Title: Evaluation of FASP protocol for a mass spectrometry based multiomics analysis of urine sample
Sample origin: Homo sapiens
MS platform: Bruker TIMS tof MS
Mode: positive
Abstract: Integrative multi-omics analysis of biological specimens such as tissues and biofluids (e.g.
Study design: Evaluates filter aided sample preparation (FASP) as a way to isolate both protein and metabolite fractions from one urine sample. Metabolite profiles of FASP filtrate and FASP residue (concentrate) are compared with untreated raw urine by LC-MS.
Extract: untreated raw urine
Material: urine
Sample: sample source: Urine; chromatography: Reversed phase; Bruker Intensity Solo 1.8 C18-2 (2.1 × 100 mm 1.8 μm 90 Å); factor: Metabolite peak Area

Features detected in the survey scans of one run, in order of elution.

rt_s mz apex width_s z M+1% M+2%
349 286.070 1.9e3 5 - - -
349 283.163 1.9e3 5 - - -
349 282.130 1.8e3 5 - - -
350 237.072 6.0e3 5 - - -
350 389.150 5.4e3 6 1 20 -
350 407.179 3.1e3 5 1 24 -
350 208.094 3.0e3 6 - - -
350 346.181 2.6e3 5 1 31 -
350 239.145 2.3e3 6 - - -
350 486.189 2.1e3 4 - - -
350 367.146 1.9e3 8 - - -
350 339.066 1.8e3 6 - - -
350 230.044 1.7e3 5 - - -
350 334.171 7.8e3 7 1 18 -
350 300.139 6.8e3 5 - - -
350 336.143 2.6e3 5 1 34 -
350 221.089 2.5e3 6 - - -
350 309.176 2.2e3 6 - - -
350 192.099 2.2e3 8 - - -
350 243.130 2.0e3 15 - - -
350 315.152 1.8e3 5 - - -
351 218.039 6.7e3 5 - - -
351 209.114 4.3e3 5 - - -
352 227.125 6.1e3 6 - - -
352 72.080 4.9e3 6 - - -
352 173.053 3.7e3 6 - - -
352 231.167 2.8e3 7 - - -
352 602.254 1.8e3 4 - - -
352 195.110 9.0e3 6 1 13 -
352 317.202 5.5e3 5 1 21 -
352 403.154 4.3e3 6 1 26 -
352 474.166 3.8e3 5 1 29 -
352 425.136 2.7e3 5 1 35 -
352 228.129 1.9e3 8 - - -
352 401.175 1.9e3 6 - - -
352 362.134 1.7e3 8 - - -
353 240.130 8.0e3 5 1 18 -
353 330.143 7.8e3 5 1 25 -
353 457.176 6.9e3 4 1 27 -
353 269.107 2.2e3 5 - - -
353 189.121 2.0e3 6 - - -
353 340.145 1.8e3 5 - - -
353 245.146 7.7e3 4 - - -
353 183.110 6.8e3 9 1 12 -
353 607.240 5.4e3 4 1 38 -
353 162.053 4.7e3 6 - - -
353 488.155 3.7e3 5 1 19 -
353 426.192 3.3e3 4 1 23 -
353 325.171 3.3e3 5 - - -
353 268.126 3.2e3 7 - - -
353 258.141 2.8e3 6 - - -
353 44.049 1.9e3 8 - - -
353 360.196 1.8e3 5 - - -
354 229.115 8.7e3 8 1 14 -
354 439.166 3.7e3 6 1 28 -
354 542.169 3.4e3 4 1 22 -
354 309.049 3.0e3 6 - - -
354 171.110 2.7e3 6 - - -
354 155.115 2.1e3 5 - - -
354 405.124 1.8e3 7 1 31 -
355 244.114 4.6e3 5 - - -
355 70.028 3.2e3 6 - - -
355 270.130 3.1e3 5 - - -
355 451.212 2.2e3 4 - - -
355 549.200 4.8e3 5 1 33 -
356 61.006 7.6e3 5 - - -
356 62.014 7.3e3 5 - - -
356 409.181 6.7e3 4 1 32 -
356 643.251 4.6e3 4 1 38 -
356 607.205 4.1e3 4 1 38 -
356 90.045 3.4e3 4 - - -
356 616.233 3.2e3 5 1 40 -
356 261.086 3.0e3 4 - - -
356 160.073 2.9e3 4 - - -
356 130.063 2.8e3 5 - - -
356 263.136 2.6e3 6 - - -
356 74.014 2.5e3 5 - - -
356 311.119 2.4e3 7 - - -
356 151.073 2.3e3 7 - - -
356 367.095 2.0e3 7 - - -
356 287.155 1.8e3 6 - - -
356 65.038 9.3e3 5 - - -
356 443.158 7.8e3 4 2 38 -
356 159.089 6.5e3 5 1 12 -
356 275.106 6.1e3 5 - - -
356 132.079 5.5e3 5 - - -
356 53.001 3.4e3 6 - - -
356 485.196 3.3e3 4 1 37 -
356 117.068 3.2e3 5 - - -
356 50.014 3.2e3 3 - - -
356 51.022 2.6e3 9 - - -
356 621.184 2.4e3 4 1 39 -
356 315.129 2.2e3 6 - - -
356 75.022 2.0e3 5 - - -
356 306.136 1.9e3 5 - - -
356 259.110 1.8e3 5 - - -
356 227.087 1.8e3 8 - - -
357 346.217 2.1e3 5 - - -
357 253.123 2.0e3 5 - - -
357 213.120 4.6e3 8 1 19 -
357 285.140 3.4e3 5 - - -
357 199.141 2.1e3 7 - - -
357 254.110 1.7e3 5 - - -
358 85.027 7.4e3 5 - - -
358 258.108 5.2e3 4 - - -
358 60.080 4.6e3 4 - - -
358 275.119 2.3e3 2 - - -
358 83.048 1.8e3 6 - - -
359 762.858 3.9e3 4 2 80 -
359 506.144 3.8e3 5 1 34 -
359 154.047 3.2e3 6 - - -
359 428.112 2.6e3 5 - - -
359 321.176 2.4e3 5 - - -
359 308.072 2.1e3 6 - - -
359 94.027 1.7e3 6 - - -
359 267.130 8.6e3 5 - - -
359 201.030 8.1e3 5 1 13 -
359 130.048 6.2e3 6 - - -
359 318.161 5.1e3 6 1 29 -
359 417.096 4.9e3 5 - - -
359 333.070 3.4e3 5 - - -
359 282.112 3.3e3 6 - - -
359 373.106 3.2e3 8 1 30 -
359 263.099 3.0e3 5 - - -
359 303.091 2.6e3 6 - - -
359 342.233 2.2e3 5 - - -
359 261.126 2.2e3 3 - - -
359 241.067 2.1e3 5 - - -
359 379.130 1.9e3 5 - - -
359 69.044 1.8e3 6 - - -
360 264.083 5.0e3 6 - - -
360 328.029 4.5e3 5 - - -
360 395.149 2.4e3 5 - - -
360 551.226 2.4e3 5 1 38 -
360 453.180 3.1e3 4 - - -
360 520.149 2.9e3 6 1 30 -
360 269.146 2.8e3 9 - - -
360 673.138 2.7e3 5 1 30 -
360 364.037 2.2e3 9 - - -
360 265.114 2.0e3 6 - - -
360 122.022 2.0e3 5 - - -
361 120.042 9.8e3 7 - - -
361 215.099 5.3e3 5 - - -
361 283.124 3.9e3 6 - - -
361 92.048 2.8e3 8 - - -
361 343.108 2.4e3 9 - - -
361 193.069 2.4e3 5 - - -
362 332.176 9.6e3 5 1 17 -
362 286.135 7.4e3 7 - - -
362 507.678 6.6e3 4 2 57 -
362 353.165 6.4e3 4 - - -
362 376.166 6.0e3 6 1 25 -
362 338.129 5.7e3 5 - - -
362 197.089 5.4e3 8 - - -
362 211.104 5.2e3 7 1 13 -
362 300.151 4.3e3 9 1 22 -
362 323.116 4.1e3 5 - - -
362 376.118 3.5e3 5 - - -
362 227.135 3.2e3 6 - - -
362 361.107 2.4e3 5 - - -
362 277.150 1.8e3 5 - - -
362 289.085 7.5e3 5 1 16 -
362 262.107 5.0e3 4 - - -
362 245.079 2.3e3 5 - - -
362 328.171 2.1e3 9 - - -
362 256.133 1.8e3 6 - - -
363 209.125 6.4e3 6 1 19 -
363 237.120 3.2e3 6 - - -
363 381.073 2.6e3 6 - - -
363 267.103 2.2e3 5 - - -
363 543.196 2.2e3 5 2 58 -
363 225.120 2.7e3 11 - - -
363 196.092 2.5e3 5 - - -
363 174.110 1.8e3 6 - - -
363 100.074 1.8e3 6 - - -
363 383.090 1.8e3 9 - - -
363 327.066 1.7e3 7 - - -
364 277.112 7.3e3 6 1 18 -
364 435.117 1.9e3 3 - - -
364 928.397 1.8e3 5 2 107 -
364 141.052 1.8e3 6 - - -
364 328.134 6.6e3 5 1 20 -
364 398.186 4.7e3 5 1 21 -
364 162.038 2.5e3 5 - - -
364 136.059 2.3e3 5 - - -
364 253.112 2.1e3 9 - - -
365 369.076 7.8e3 7 1 25 -
365 313.110 4.4e3 6 1 23 -
365 254.146 3.2e3 6 - - -
365 324.139 2.3e3 6 - - -
366 231.130 3.3e3 6 - - -
366 317.082 2.3e3 7 - - -
366 300.176 2.1e3 4 - - -
366 368.136 2.0e3 6 - - -
366 227.099 1.9e3 4 - - -
366 311.155 3.8e3 4 1 20 -
366 238.053 3.2e3 7 - - -
366 345.076 2.7e3 6 1 30 -
366 342.234 2.4e3 7 - - -
366 264.069 2.4e3 5 - - -
